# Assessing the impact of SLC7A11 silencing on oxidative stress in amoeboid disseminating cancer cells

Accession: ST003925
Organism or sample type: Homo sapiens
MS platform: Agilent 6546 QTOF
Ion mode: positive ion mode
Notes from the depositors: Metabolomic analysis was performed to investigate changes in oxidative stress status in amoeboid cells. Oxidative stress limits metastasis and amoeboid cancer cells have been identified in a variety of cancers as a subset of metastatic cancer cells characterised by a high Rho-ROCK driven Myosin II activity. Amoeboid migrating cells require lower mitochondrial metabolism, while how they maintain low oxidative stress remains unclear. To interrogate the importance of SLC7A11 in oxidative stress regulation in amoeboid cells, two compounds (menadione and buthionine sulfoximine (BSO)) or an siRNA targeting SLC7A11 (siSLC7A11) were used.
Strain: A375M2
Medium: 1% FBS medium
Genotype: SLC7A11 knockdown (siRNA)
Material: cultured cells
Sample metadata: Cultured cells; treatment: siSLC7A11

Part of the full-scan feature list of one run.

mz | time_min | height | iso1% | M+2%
110.958 | 2.80 | 5.7e4 | - | -
198.940 | 2.82 | 1.4e5 | - | -
239.966 | 2.82 | 6.0e4 | 20 | 17
102.942 | 2.83 | 4.1e4 | 16 | -
266.914 | 2.85 | 8.3e4 | 30 | 35
182.961 | 2.87 | 1.3e5 | - | -
108.961 | 2.87 | 3.9e4 | - | -
184.959 | 2.87 | 3.5e4 | 18 | 11
183.963 | 2.87 | 3.5e4 | - | -
406.947 | 2.92 | 3.3e4 | - | -
129.138 | 2.93 | 7.1e5 | 8 | -
112.112 | 2.93 | 4.8e5 | 8 | -
203.222 | 2.93 | 2.1e5 | 12 | -
430.912 | 2.97 | 3.4e4 | - | -
242.924 | 2.97 | 3.2e4 | - | -
226.950 | 2.98 | 1.1e5 | - | -
254.898 | 3.00 | 3.2e4 | - | -
164.929 | 3.02 | 7.0e4 | - | -
186.911 | 3.02 | 6.6e4 | - | -
280.091 | 3.20 | 1.4e5 | 11 | 2
124.999 | 3.20 | 9.2e4 | 5 | -
221.017 | 3.20 | 7.2e4 | 6 | 2
537.192 | 3.20 | 5.7e4 | 21 | -
191.039 | 3.20 | 3.3e4 | 6 | -
258.109 | 3.22 | 6.4e5 | 9 | 2
104.106 | 3.22 | 4.6e5 | 7 | -
184.072 | 3.22 | 1.5e5 | 7 | -
166.062 | 3.22 | 3.6e4 | 9 | -
164.929 | 3.22 | 3.5e4 | - | -
214.005 | 3.27 | 7.7e4 | 6 | 8
192.023 | 3.27 | 4.9e4 | 5 | -
118.086 | 3.30 | 9.0e4 | 5 | -
652.050 | 3.33 | 3.3e4 | 21 | 7
137.070 | 3.35 | 7.1e5 | 8 | 1
162.112 | 3.37 | 7.9e5 | 8 | 1
103.038 | 3.37 | 1.3e5 | 5 | 1
102.091 | 3.37 | 1.0e5 | 7 | -
354.075 | 3.38 | 8.1e4 | 13 | -
332.094 | 3.40 | 1.4e5 | 15 | 3
314.083 | 3.40 | 5.2e4 | 12 | 3
274.091 | 3.40 | 3.1e4 | 15 | -
122.071 | 3.42 | 1.6e5 | 6 | -
144.047 | 3.42 | 6.7e4 | - | -
529.983 | 3.43 | 2.0e5 | 14 | 4
508.001 | 3.43 | 2.0e5 | 14 | 4
136.061 | 3.43 | 4.7e4 | - | -
551.964 | 3.45 | 1.2e5 | 13 | 4
573.946 | 3.47 | 5.2e4 | 16 | 5
132.076 | 3.48 | 1.0e6 | 5 | 1
114.066 | 3.48 | 5.1e4 | 5 | -
154.058 | 3.48 | 3.6e4 | - | -
146.117 | 3.52 | 5.6e4 | 7 | -
346.039 | 3.53 | 4.9e4 | - | -
450.017 | 3.53 | 4.9e4 | 16 | -
567.958 | 3.53 | 3.6e4 | 14 | -
545.977 | 3.53 | 3.4e4 | 17 | -
664.113 | 3.55 | 3.5e5 | 27 | 6
686.095 | 3.55 | 1.4e5 | 31 | 8
136.061 | 3.55 | 1.1e5 | - | -
564.047 | 3.55 | 7.4e4 | 21 | 5
428.035 | 3.55 | 6.7e4 | 15 | -
123.055 | 3.55 | 6.7e4 | 8 | -
112.050 | 3.55 | 5.8e4 | - | -
484.274 | 3.55 | 5.4e4 | 22 | -
542.066 | 3.55 | 4.6e4 | 18 | -
348.069 | 3.55 | 4.0e4 | 12 | -
160.133 | 3.55 | 3.9e4 | - | -
369.248 | 3.55 | 3.0e4 | 22 | -
396.259 | 3.57 | 3.9e5 | 22 | 4
271.212 | 3.57 | 3.8e5 | 17 | 2
254.185 | 3.57 | 1.5e5 | 18 | -
197.128 | 3.57 | 1.3e5 | 12 | -
144.101 | 3.57 | 6.5e4 | 9 | -
272.159 | 3.57 | 5.4e4 | 15 | -
112.111 | 3.57 | 5.2e4 | 9 | -
586.030 | 3.57 | 4.8e4 | 18 | -
524.190 | 3.57 | 4.0e4 | 25 | 10
183.112 | 3.57 | 4.0e4 | 11 | -
155.081 | 3.57 | 3.5e4 | 11 | -
708.076 | 3.57 | 3.1e4 | 32 | -
200.138 | 3.57 | 3.0e4 | 11 | -
204.122 | 3.58 | 3.0e5 | 12 | 2
283.211 | 3.58 | 1.6e5 | 17 | -
328.269 | 3.58 | 1.3e5 | 21 | 3
453.316 | 3.58 | 1.2e5 | 27 | 5
465.316 | 3.58 | 7.6e4 | 30 | 5
209.128 | 3.58 | 5.9e4 | 11 | -
340.269 | 3.58 | 5.8e4 | 18 | -
129.138 | 3.58 | 5.0e4 | 9 | -
145.049 | 3.58 | 4.9e4 | 6 | -
169.096 | 3.58 | 4.8e4 | 9 | -
214.154 | 3.58 | 3.4e4 | 11 | -
134.059 | 3.63 | 2.8e5 | 10 | -
124.075 | 3.63 | 1.3e5 | 9 | -
106.064 | 3.63 | 3.0e4 | - | -
152.070 | 3.65 | 4.1e5 | 9 | 1
241.154 | 3.65 | 4.4e4 | 15 | -
170.080 | 3.65 | 4.2e4 | 14 | -
130.049 | 3.70 | 3.8e4 | 9 | -
300.165 | 3.72 | 4.0e5 | 15 | 2
195.112 | 3.72 | 5.8e4 | 12 | -
242.916 | 3.73 | 3.7e4 | - | -
169.096 | 3.75 | 3.7e4 | - | -
363.091 | 3.77 | 3.2e4 | 19 | -
118.086 | 3.83 | 3.5e4 | 8 | -
198.036 | 3.87 | 4.3e4 | - | -
118.920 | 4.00 | 4.8e4 | - | -
236.899 | 4.03 | 3.2e4 | - | -
330.927 | 4.22 | 5.7e4 | 9 | -
220.934 | 4.22 | 5.0e4 | - | -
154.964 | 4.23 | 9.3e4 | 5 | -
198.036 | 4.23 | 6.5e4 | 7 | -
110.975 | 4.23 | 6.5e4 | 4 | -
270.975 | 4.23 | 5.8e4 | 13 | -
133.031 | 4.25 | 1.6e5 | 6 | 6
104.052 | 4.25 | 1.3e5 | 5 | 5
198.952 | 4.25 | 7.1e4 | - | -
123.055 | 4.25 | 6.6e4 | 6 | -
102.054 | 4.25 | 6.5e4 | - | -
204.122 | 4.25 | 5.7e4 | 10 | -
346.990 | 4.25 | 3.9e4 | 14 | -
272.159 | 4.25 | 3.7e4 | - | -
150.058 | 4.27 | 1.3e5 | 7 | 7
215.015 | 4.27 | 1.0e5 | 8 | 16
169.096 | 4.27 | 4.4e4 | 14 | -
406.943 | 4.27 | 4.4e4 | 10 | 7
152.070 | 4.28 | 3.0e5 | 9 | -
273.050 | 4.28 | 1.5e5 | 11 | 6
134.059 | 4.28 | 1.4e5 | 10 | -
124.075 | 4.28 | 6.0e4 | 11 | -
170.080 | 4.28 | 4.8e4 | 12 | -
295.032 | 4.30 | 9.2e4 | 11 | 6
152.036 | 4.30 | 3.8e4 | 10 | -
300.165 | 4.32 | 1.6e5 | 18 | 3
289.015 | 4.32 | 9.5e4 | 12 | 6
464.978 | 4.32 | 5.1e4 | 13 | 9
251.068 | 4.33 | 1.1e5 | 11 | 7
130.049 | 4.38 | 6.2e4 | 7 | -
201.086 | 4.40 | 6.0e4 | 11 | -
155.081 | 4.42 | 5.2e5 | 10 | 1
113.070 | 4.42 | 6.6e4 | - | -
126.054 | 4.43 | 2.3e5 | 8 | -
343.959 | 4.43 | 3.2e4 | 9 | -
223.068 | 4.47 | 6.8e4 | 12 | 4
171.112 | 4.48 | 6.1e4 | 11 | -
344.057 | 4.55 | 9.7e4 | 15 | 4
428.827 | 4.98 | 3.0e4 | 5 | 8
185.091 | 5.05 | 1.1e5 | - | -
253.078 | 5.07 | 4.2e4 | 10 | -
204.122 | 5.18 | 6.1e4 | 12 | -
330.928 | 5.32 | 4.4e4 | 7 | -
123.043 | 5.45 | 1.8e5 | - | -
165.054 | 5.45 | 8.3e4 | - | -
136.075 | 5.47 | 2.8e5 | 10 | -
147.043 | 5.47 | 4.1e4 | - | -
182.080 | 5.48 | 5.9e4 | - | -
119.048 | 5.50 | 8.9e4 | 12 | -
273.050 | 5.74 | 5.1e4 | 13 | 9
289.015 | 5.75 | 5.2e4 | 12 | 11
251.068 | 5.75 | 5.0e4 | 13 | 6
214.917 | 5.84 | 1.6e5 | - | -
236.899 | 5.87 | 3.6e4 | - | -
412.861 | 5.90 | 3.2e4 | 8 | -
196.907 | 5.94 | 1.2e5 | - | -
155.081 | 6.07 | 2.3e5 | 9 | -
113.070 | 6.07 | 3.0e4 | - | -
158.960 | 6.19 | 7.7e4 | - | -
390.880 | 6.27 | 6.6e4 | - | -
396.259 | 6.37 | 5.1e4 | 22 | -
176.970 | 6.42 | 6.5e4 | - | -
171.112 | 6.47 | 4.8e4 | 13 | -
185.091 | 6.72 | 1.0e5 | 10 | -
152.070 | 6.75 | 1.3e5 | 10 | -
134.059 | 6.75 | 5.3e4 | 8 | -
170.080 | 6.75 | 4.1e4 | 11 | -
132.101 | 6.79 | 1.3e5 | 7 | -
300.165 | 6.84 | 3.7e5 | 16 | 2
202.179 | 6.84 | 3.2e4 | 12 | -
283.211 | 6.85 | 1.6e5 | 18 | -
169.096 | 6.85 | 1.1e5 | 11 | -
195.112 | 6.85 | 4.0e4 | 13 | -
241.153 | 6.89 | 3.0e4 | 18 | -
281.123 | 6.90 | 7.3e5 | 13 | 2
235.118 | 6.90 | 3.6e5 | 15 | 2
344.057 | 6.90 | 1.6e5 | 16 | -
136.061 | 6.90 | 1.4e5 | 7 | -
268.103 | 6.90 | 8.1e4 | 16 | -
110.071 | 6.90 | 3.8e4 | 5 | -
109.063 | 6.94 | 4.2e4 | - | -
327.078 | 6.94 | 3.5e4 | 18 | -
136.075 | 6.95 | 4.3e5 | 9 | 1
123.043 | 6.95 | 2.4e5 | 8 | -
119.048 | 6.95 | 1.3e5 | 9 | -
165.054 | 6.95 | 1.2e5 | 9 | -
182.080 | 6.95 | 7.6e4 | 11 | -
147.043 | 6.95 | 5.1e4 | 11 | -
121.064 | 6.95 | 3.1e4 | - | -
132.101 | 7.00 | 1.3e5 | - | -
346.011 | 7.00 | 5.3e4 | 9 | -
294.105 | 7.02 | 9.9e5 | 13 | 2
209.091 | 7.02 | 6.4e5 | 10 | -
255.096 | 7.02 | 4.2e5 | 14 | -
272.123 | 7.02 | 3.4e5 | 15 | -
130.049 | 7.02 | 1.6e5 | 7 | -
226.117 | 7.02 | 1.6e5 | 15 | 2
156.065 | 7.02 | 7.8e4 | - | -
453.316 | 7.02 | 5.7e4 | 30 | -
486.032 | 7.02 | 3.8e4 | 16 | -
110.059 | 7.04 | 2.9e4 | 9 | -
193.096 | 7.09 | 3.5e4 | 14 | -
339.201 | 7.09 | 3.4e4 | 21 | -
281.123 | 7.10 | 6.2e5 | 13 | 2
235.118 | 7.10 | 3.0e5 | 14 | -
211.107 | 7.10 | 1.6e5 | 16 | 1
524.190 | 7.10 | 1.5e5 | 26 | 8
257.112 | 7.10 | 9.7e4 | 14 | 4
465.316 | 7.10 | 7.5e4 | 29 | -
109.063 | 7.10 | 3.8e4 | - | -
279.094 | 7.12 | 7.5e4 | 18 | 3
110.070 | 7.12 | 3.2e4 | - | -
295.138 | 7.14 | 6.0e4 | 19 | -
218.138 | 7.14 | 4.0e4 | - | -
165.030 | 7.15 | 6.1e4 | 7 | -
355.142 | 7.15 | 5.5e4 | 20 | 5
267.094 | 7.20 | 3.0e5 | 12 | 2
199.107 | 7.22 | 6.3e5 | 10 | 1
245.112 | 7.22 | 2.4e5 | 14 | -
100.075 | 7.22 | 1.3e5 | 7 | -
171.112 | 7.22 | 7.5e4 | 11 | -
459.021 | 7.22 | 3.8e4 | 15 | -
183.112 | 7.22 | 3.1e4 | 13 | -
181.096 | 7.24 | 2.6e5 | 12 | -
167.081 | 7.27 | 5.3e4 | 12 | -
128.070 | 7.27 | 3.4e4 | - | -
195.112 | 7.29 | 4.5e6 | 12 | 1
263.099 | 7.29 | 3.0e6 | 14 | 2
241.117 | 7.29 | 1.1e6 | 13 | 1
209.091 | 7.29 | 4.2e5 | 12 | -
255.096 | 7.29 | 2.5e5 | 14 | -
273.107 | 7.29 | 1.8e5 | 15 | -
295.088 | 7.29 | 1.5e5 | 14 | 3
503.209 | 7.29 | 1.2e5 | 27 | -
130.049 | 7.29 | 8.7e4 | 7 | -
156.065 | 7.29 | 6.2e4 | - | -
487.016 | 7.29 | 4.0e4 | 18 | -
213.122 | 7.29 | 3.6e4 | 20 | -
110.059 | 7.29 | 3.2e4 | - | -
285.081 | 7.30 | 5.6e4 | 19 | -
295.125 | 7.32 | 4.2e4 | 17 | -
218.137 | 7.39 | 5.3e4 | 15 | -
165.030 | 7.39 | 3.8e4 | - | -
204.038 | 7.40 | 1.3e5 | 6 | -
230.047 | 7.44 | 2.7e5 | 11 | 5
247.073 | 7.44 | 2.1e5 | 14 | 6
201.068 | 7.44 | 1.5e5 | 12 | 7
158.026 | 7.44 | 9.7e4 | 9 | 7
212.036 | 7.44 | 5.6e4 | 13 | 5
184.042 | 7.44 | 4.8e4 | 11 | -
202.052 | 7.44 | 4.3e4 | - | -
269.055 | 7.44 | 3.1e4 | 12 | -
209.091 | 7.45 | 4.5e5 | 12 | 2
126.054 | 7.45 | 2.1e5 | - | -
273.107 | 7.45 | 2.1e5 | 16 | 2
156.065 | 7.45 | 5.8e4 | 10 | -
487.016 | 7.45 | 4.8e4 | 15 | -
113.005 | 7.45 | 3.8e4 | 7 | -
256.099 | 7.45 | 3.6e4 | - | -
227.101 | 7.47 | 3.9e5 | 13 | 2
295.088 | 7.47 | 3.0e5 | 14 | 2
253.114 | 7.52 | 5.0e4 | - | -
257.055 | 7.54 | 9.7e5 | 10 | 2
190.016 | 7.54 | 1.3e5 | 8 | 7
273.029 | 7.54 | 3.4e4 | - | -
235.073 | 7.55 | 8.7e5 | 10 | 5
218.047 | 7.55 | 1.5e5 | 9 | 6
110.024 | 7.55 | 7.8e4 | 7 | 6
396.259 | 7.57 | 8.1e5 | 21 | 3
197.127 | 7.57 | 1.3e5 | 12 | -
491.121 | 7.59 | 1.0e5 | 24 | 13
259.051 | 7.59 | 5.1e4 | - | -
295.125 | 7.62 | 1.1e5 | 17 | -
200.091 | 7.62 | 5.9e4 | 13 | -
273.143 | 7.64 | 3.9e4 | 15 | -
118.920 | 7.65 | 7.5e4 | - | -
102.925 | 7.65 | 3.3e4 | - | -
408.258 | 7.69 | 2.1e5 | 26 | 4
396.259 | 7.79 | 3.8e5 | 22 | 4
264.144 | 7.82 | 4.4e4 | 16 | -
195.112 | 7.85 | 3.0e6 | 12 | 1
241.117 | 7.85 | 9.4e5 | 13 | 2
263.099 | 7.85 | 9.0e5 | 13 | 2
213.122 | 7.85 | 6.1e4 | 16 | -
167.081 | 7.85 | 3.7e4 | 11 | -
142.085 | 7.87 | 4.7e4 | - | -
285.081 | 7.87 | 4.3e4 | 18 | -
455.027 | 7.87 | 3.9e4 | 15 | 6
169.133 | 7.87 | 3.6e4 | 12 | -
120.094 | 7.89 | 1.9e5 | - | -
468.279 | 7.92 | 3.9e4 | 30 | -
120.080 | 7.95 | 5.9e6 | 8 | -
103.054 | 7.95 | 1.5e6 | 9 | 1
107.048 | 7.95 | 3.1e5 | 9 | -
105.044 | 7.95 | 2.2e5 | 8 | -
166.085 | 7.95 | 2.1e5 | 13 | -
131.048 | 7.95 | 1.1e5 | 9 | -
578.363 | 7.95 | 8.2e4 | 41 | 8
119.072 | 7.95 | 5.9e4 | - | -
105.069 | 7.95 | 5.4e4 | 13 | -
118.064 | 7.95 | 4.6e4 | - | -
102.046 | 7.95 | 4.4e4 | - | -
379.995 | 7.95 | 4.3e4 | 17 | -
149.059 | 7.95 | 3.8e4 | - | -
217.103 | 7.95 | 3.8e4 | 10 | -
121.091 | 7.95 | 3.4e4 | - | -
121.064 | 7.95 | 3.1e4 | - | -
220.117 | 7.99 | 4.7e5 | 11 | 2
202.106 | 8.00 | 1.1e5 | - | -
434.026 | 8.00 | 7.2e4 | 14 | -
184.096 | 8.00 | 7.2e4 | 11 | -
456.008 | 8.00 | 3.0e4 | 16 | -
264.080 | 8.02 | 5.3e4 | 14 | -
220.127 | 8.02 | 3.3e4 | - | -
258.064 | 8.05 | 6.4e4 | 13 | 6
477.173 | 8.05 | 3.5e4 | - | -
242.099 | 8.07 | 3.8e6 | 11 | 2
461.208 | 8.07 | 3.8e5 | 21 | 4
453.316 | 8.07 | 1.1e5 | 26 | -
211.143 | 8.07 | 3.6e4 | - | -
258.072 | 8.07 | 3.0e4 | 15 | 13
887.246 | 8.14 | 9.6e4 | - | -
903.211 | 8.15 | 4.7e4 | - | -
485.355 | 8.15 | 3.3e4 | 29 | -
465.316 | 8.19 | 7.0e4 | 29 | 4
595.188 | 8.19 | 5.9e4 | 26 | 9
888.248 | 8.19 | 4.1e4 | 47 | 19
201.068 | 8.22 | 1.0e6 | 10 | 5
158.026 | 8.22 | 4.4e5 | 8 | 5
370.104 | 8.22 | 1.7e5 | - | -
267.078 | 8.22 | 1.3e5 | 18 | 3
434.247 | 8.22 | 7.2e4 | 37 | -
415.125 | 8.22 | 6.8e4 | - | -
433.137 | 8.24 | 1.2e7 | 22 | 6
304.095 | 8.24 | 2.2e6 | 14 | 5
865.265 | 8.24 | 9.7e5 | 38 | 18
287.068 | 8.24 | 4.9e5 | 14 | -
416.110 | 8.24 | 1.2e5 | 23 | 7
330.110 | 8.24 | 9.9e4 | 19 | 6
128.070 | 8.24 | 8.9e4 | - | -
126.054 | 8.24 | 8.7e4 | - | -
1297.393 | 8.24 | 6.9e4 | 69 | 34
360.102 | 8.24 | 6.7e4 | 18 | -
186.057 | 8.24 | 4.7e4 | 12 | 11
202.052 | 8.24 | 3.6e4 | - | -
184.041 | 8.24 | 3.3e4 | 15 | -
358.105 | 8.25 | 1.1e6 | - | -
212.036 | 8.25 | 2.2e5 | - | -
113.005 | 8.25 | 1.0e5 | 9 | 6
312.099 | 8.27 | 4.2e4 | 20 | -
359.107 | 8.30 | 2.1e5 | 19 | -
286.084 | 8.30 | 5.4e4 | - | -
1041.227 | 8.30 | 4.1e4 | - | -
371.107 | 8.30 | 3.9e4 | - | -
130.049 | 8.30 | 2.9e4 | - | -
455.118 | 8.34 | 7.7e5 | 19 | 6
471.085 | 8.34 | 7.1e4 | - | -
647.045 | 8.35 | 8.6e4 | 26 | 11
277.078 | 8.35 | 7.9e4 | 13 | -
261.129 | 8.39 | 8.8e4 | 15 | -
136.061 | 8.44 | 8.3e4 | 8 | -
384.769 | 8.44 | 3.6e4 | 41 | -
298.095 | 8.44 | 3.0e4 | - | -
118.920 | 8.45 | 8.7e4 | - | -
710.075 | 8.49 | 3.7e4 | - | -
828.085 | 8.50 | 4.2e4 | 76 | -
827.917 | 8.50 | 3.8e4 | 106 | -
709.931 | 8.50 | 3.0e4 | - | -
214.917 | 8.54 | 1.6e5 | - | -
232.153 | 8.55 | 5.3e5 | 13 | 2
173.080 | 8.55 | 7.9e4 | 14 | -
158.960 | 8.55 | 7.8e4 | - | -
236.898 | 8.55 | 3.9e4 | - | -
102.925 | 8.55 | 3.5e4 | - | -
196.906 | 8.57 | 1.3e5 | - | -
176.970 | 8.57 | 5.4e4 | - | -
706.079 | 8.64 | 1.4e5 | - | -
706.222 | 8.64 | 1.4e5 | - | -
823.590 | 8.64 | 1.3e5 | 74 | -
823.423 | 8.64 | 1.1e5 | 116 | -
706.365 | 8.64 | 9.7e4 | - | -
705.935 | 8.64 | 9.6e4 | 10 | -
988.306 | 8.64 | 6.6e4 | - | -
988.106 | 8.64 | 6.1e4 | 14 | -
706.508 | 8.64 | 5.7e4 | - | -
987.905 | 8.64 | 5.1e4 | 21 | -
823.256 | 8.64 | 4.9e4 | 80 | -
988.507 | 8.64 | 4.7e4 | - | -
705.792 | 8.64 | 4.1e4 | 51 | -
617.946 | 8.64 | 3.5e4 | - | -
706.652 | 8.64 | 3.4e4 | - | -
618.197 | 8.64 | 3.0e4 | - | -
